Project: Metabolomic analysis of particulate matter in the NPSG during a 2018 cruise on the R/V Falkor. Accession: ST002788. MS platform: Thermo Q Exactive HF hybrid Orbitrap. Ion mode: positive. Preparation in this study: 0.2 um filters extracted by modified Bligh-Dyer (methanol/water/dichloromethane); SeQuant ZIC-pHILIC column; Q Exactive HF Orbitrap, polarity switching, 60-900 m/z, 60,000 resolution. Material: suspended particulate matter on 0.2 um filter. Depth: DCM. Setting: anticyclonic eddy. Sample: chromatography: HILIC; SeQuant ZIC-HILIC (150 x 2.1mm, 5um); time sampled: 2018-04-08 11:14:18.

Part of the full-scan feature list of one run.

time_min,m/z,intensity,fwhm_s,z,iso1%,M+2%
14.31,473.963,4.3e4,12,-,-,-
14.31,274.201,3.7e4,5,-,-,-
14.36,83.086,3.5e4,6,-,-,-
14.37,169.046,4.0e4,5,-,-,-
14.39,143.067,3.8e4,19,-,-,-
14.39,101.108,3.5e4,8,-,-,-
14.44,346.222,7.3e4,250,-,-,-
14.44,115.095,4.2e4,7,-,-,-
14.44,260.186,4.1e4,9,-,-,-
14.44,273.170,3.8e4,6,-,-,-
14.44,337.205,3.7e4,8,-,-,-
14.45,187.144,5.7e4,318,-,-,-
14.45,332.170,4.2e4,9,-,-,-
14.45,354.940,3.4e4,14,-,-,-
14.47,261.133,4.5e4,60,-,-,-
14.48,299.185,4.1e4,19,-,-,-
14.48,105.954,4.0e4,6,-,-,-
14.50,228.160,4.9e4,61,-,-,-
14.50,357.971,4.4e4,38,-,-,-
14.51,94.546,2.1e5,26,-,-,-
14.51,275.149,3.4e4,6,-,-,-
14.53,133.097,5.3e4,14,-,-,-
14.53,390.212,3.9e4,8,-,-,-
14.53,130.933,3.5e4,14,-,-,-
14.54,324.202,1.0e5,270,-,-,-
14.54,202.108,5.2e4,106,-,-,-
14.54,272.150,4.8e4,43,-,-,-
14.54,152.082,4.5e4,22,-,-,-
14.54,290.269,4.5e4,33,-,-,-
14.54,232.118,4.4e4,18,-,-,-
14.54,226.108,4.4e4,31,-,-,-
14.54,87.056,4.3e4,62,-,-,-
14.54,330.191,4.2e4,33,-,-,-
14.54,249.185,4.2e4,9,-,-,-
14.54,117.103,4.1e4,27,-,-,-
14.54,324.077,4.0e4,15,-,-,-
14.54,175.112,3.9e4,15,-,-,-
14.54,223.945,3.6e4,16,-,-,-
14.56,221.117,4.9e4,14,-,-,-
14.56,154.005,4.5e4,33,-,-,-
14.56,277.199,4.4e4,7,-,-,-
14.56,285.030,4.1e4,37,-,-,-
14.57,174.113,7.7e4,293,-,-,-
14.57,250.129,6.9e4,269,-,-,-
14.57,112.062,6.0e4,28,-,-,-
14.57,287.149,5.0e4,30,-,-,-
14.57,106.066,4.3e4,15,-,-,-
14.57,337.205,3.7e4,8,-,-,-
14.59,179.143,5.7e4,207,-,-,-
14.59,113.096,4.7e4,180,-,-,-
14.59,127.112,4.5e4,302,-,-,-
14.59,230.175,4.3e4,32,-,-,-
14.59,231.116,4.2e4,23,-,-,-
14.59,286.165,4.1e4,39,-,-,-
14.59,115.095,4.0e4,19,-,-,-
14.59,285.133,3.6e4,7,-,-,-
14.59,153.102,3.5e4,7,-,-,-
14.60,350.217,8.6e4,303,-,-,-
14.60,169.122,8.1e4,417,-,-,-
14.60,295.191,4.7e4,24,-,-,-
14.60,335.190,4.5e4,20,-,-,-
14.60,207.138,4.4e4,66,-,-,-
14.60,378.249,4.1e4,18,-,-,-
14.60,297.170,4.0e4,28,-,-,-
14.60,251.164,3.9e4,41,-,-,-
14.60,366.212,3.9e4,24,-,-,-
14.60,163.133,3.7e4,6,-,-,-
14.60,228.131,3.7e4,6,-,-,-
14.60,308.091,3.4e4,5,-,-,-
14.62,276.181,9.5e4,309,-,-,-
14.62,360.202,5.2e4,79,-,-,-
14.62,264.181,4.9e4,16,-,-,-
14.62,394.244,4.9e4,85,-,-,-
14.62,226.144,4.6e4,17,-,-,-
14.62,143.082,4.2e4,15,-,-,-
14.62,237.112,3.8e4,29,-,-,-
14.62,183.078,3.4e4,10,-,-,-
14.63,408.223,6.1e4,118,-,-,-
14.63,352.233,5.7e4,29,-,-,-
14.63,84.056,5.6e4,55,-,-,-
14.63,279.159,4.4e4,15,-,-,-
14.63,140.997,3.7e4,16,-,-,-
14.63,159.117,3.6e4,6,-,-,-
14.63,138.066,3.3e4,7,-,-,-
14.65,143.067,4.3e4,99,-,-,-
14.67,184.181,4.5e4,60,-,-,-
14.67,272.186,3.9e4,36,-,-,-
14.67,271.190,3.7e4,25,-,-,-
14.67,259.118,3.6e4,12,-,-,-
14.68,275.149,4.0e4,16,-,-,-
14.70,338.217,4.4e4,32,-,-,-
14.70,191.107,3.8e4,15,-,-,-
14.70,139.087,3.8e4,13,-,-,-
14.70,140.067,3.6e4,10,-,-,-
14.71,282.970,9.9e4,104,-,-,-
14.73,313.143,5.8e4,249,-,-,-
14.73,173.117,4.3e4,40,-,-,-
14.73,107.050,4.2e4,18,-,-,-
14.73,249.185,4.2e4,80,-,-,-
14.73,313.165,3.9e4,53,-,-,-
14.73,84.081,3.4e4,14,-,-,-
14.73,408.259,3.4e4,4,-,-,-
14.76,165.051,2.5e5,376,-,-,-
14.76,294.191,6.6e4,251,-,-,-
14.76,390.249,4.6e4,12,-,-,-
14.77,289.165,3.9e4,8,-,-,-
14.79,119.069,3.8e4,24,-,-,-
14.80,302.160,7.4e4,200,-,-,-
14.80,98.069,5.0e4,277,-,-,-
14.80,374.218,4.3e4,15,-,-,-
14.80,183.078,4.2e4,9,-,-,-
14.80,266.007,3.7e4,16,-,-,-
14.80,232.118,3.6e4,5,-,-,-
14.80,327.994,3.4e4,7,-,-,-
14.82,336.202,2.1e5,290,1,25,-
14.82,165.064,9.3e4,9,-,-,-
14.82,273.133,5.8e4,178,-,-,-
14.82,190.050,5.0e4,8,-,-,-
14.82,233.981,4.8e4,39,-,-,-
14.82,280.176,4.8e4,57,-,-,-
14.82,222.149,4.5e4,7,-,-,-
14.82,149.133,4.3e4,31,-,-,-
14.82,128.107,4.1e4,14,-,-,-
14.82,299.185,3.8e4,7,-,-,-
14.82,315.180,3.8e4,6,-,-,-
14.82,324.077,3.7e4,19,-,-,-
14.82,258.170,3.5e4,7,-,-,-
14.82,243.207,3.5e4,8,-,-,-
14.82,105.954,3.5e4,7,-,-,-
14.82,140.071,3.3e4,9,-,-,-
14.83,238.988,3.4e4,9,-,-,-
14.86,112.051,5.5e4,217,-,-,-
14.86,253.965,3.8e4,12,-,-,-
14.86,260.186,3.8e4,7,-,-,-
14.86,348.238,3.7e4,16,-,-,-
14.91,140.015,3.8e4,34,-,-,-
14.92,126.091,5.0e4,98,-,-,-
14.92,143.082,4.6e4,10,-,-,-
14.94,276.965,2.0e5,3,-,-,-
14.94,204.995,1.7e5,5,-,-,-
14.94,203.998,1.4e5,5,-,-,-
14.94,143.011,1.3e5,378,-,-,-
14.94,131.118,1.1e5,418,-,-,-
14.94,127.087,1.1e5,154,-,-,-
14.94,110.060,1.0e5,445,-,-,-
14.94,109.076,6.9e4,228,-,-,-
14.94,167.071,6.8e4,51,-,-,-
14.94,137.060,5.0e4,116,-,-,-
14.94,327.994,4.3e4,5,-,-,-
14.94,207.102,4.0e4,62,-,-,-
14.94,124.112,3.9e4,5,-,-,-
14.96,198.009,1.4e5,330,-,-,-
14.96,95.050,7.4e4,12,-,-,-
14.96,121.065,6.8e4,263,-,-,-
14.96,184.105,4.2e4,39,-,-,-
14.96,216.123,4.1e4,61,-,-,-
14.96,226.108,4.0e4,21,-,-,-
14.96,140.067,3.9e4,12,-,-,-
14.96,150.027,3.4e4,18,-,-,-
14.97,292.139,4.5e4,26,-,-,-
14.99,287.149,3.8e4,12,-,-,-
15.00,183.078,3.9e4,13,-,-,-
15.00,120.973,3.7e4,18,-,-,-
15.00,260.186,3.5e4,13,-,-,-
15.02,380.228,1.1e5,246,-,-,-
15.02,382.244,5.4e4,238,-,-,-
15.02,140.107,4.9e4,82,-,-,-
15.02,175.112,4.1e4,33,-,-,-
15.02,473.963,4.0e4,30,-,-,-
15.02,243.207,3.6e4,8,-,-,-
15.03,238.988,4.2e4,11,-,-,-
15.03,130.933,3.7e4,21,-,-,-
15.03,264.181,3.6e4,24,-,-,-
15.05,298.947,4.2e4,67,-,-,-
15.06,154.005,5.5e4,62,-,-,-
15.06,378.249,3.3e4,7,-,-,-
15.08,166.071,1.7e5,379,-,-,-
15.08,151.148,6.4e4,176,-,-,-
15.08,332.170,4.2e4,31,-,-,-
15.08,237.112,3.6e4,8,-,-,-
15.09,94.546,2.0e5,17,-,-,-
15.09,160.097,4.3e4,52,-,-,-
15.09,390.249,4.1e4,15,-,-,-
15.09,153.102,3.9e4,89,-,-,-
15.09,285.030,3.9e4,18,-,-,-
15.11,297.170,4.2e4,12,-,-,-
15.11,247.961,3.8e4,20,-,-,-
15.12,95.050,7.9e4,10,-,-,-
15.12,231.116,5.0e4,39,-,-,-
15.12,259.118,3.4e4,12,-,-,-
15.12,143.107,3.3e4,5,-,-,-
15.14,168.596,3.4e4,11,-,-,-
15.15,270.012,5.2e4,335,-,-,-
15.18,357.971,4.1e4,29,-,-,-
15.20,94.547,2.0e5,22,-,-,-
15.20,338.217,5.0e4,19,-,-,-
15.20,227.212,4.5e4,155,-,-,-
15.20,243.207,4.0e4,5,-,-,-
15.20,279.159,4.0e4,30,-,-,-
15.20,142.086,3.7e4,23,-,-,-
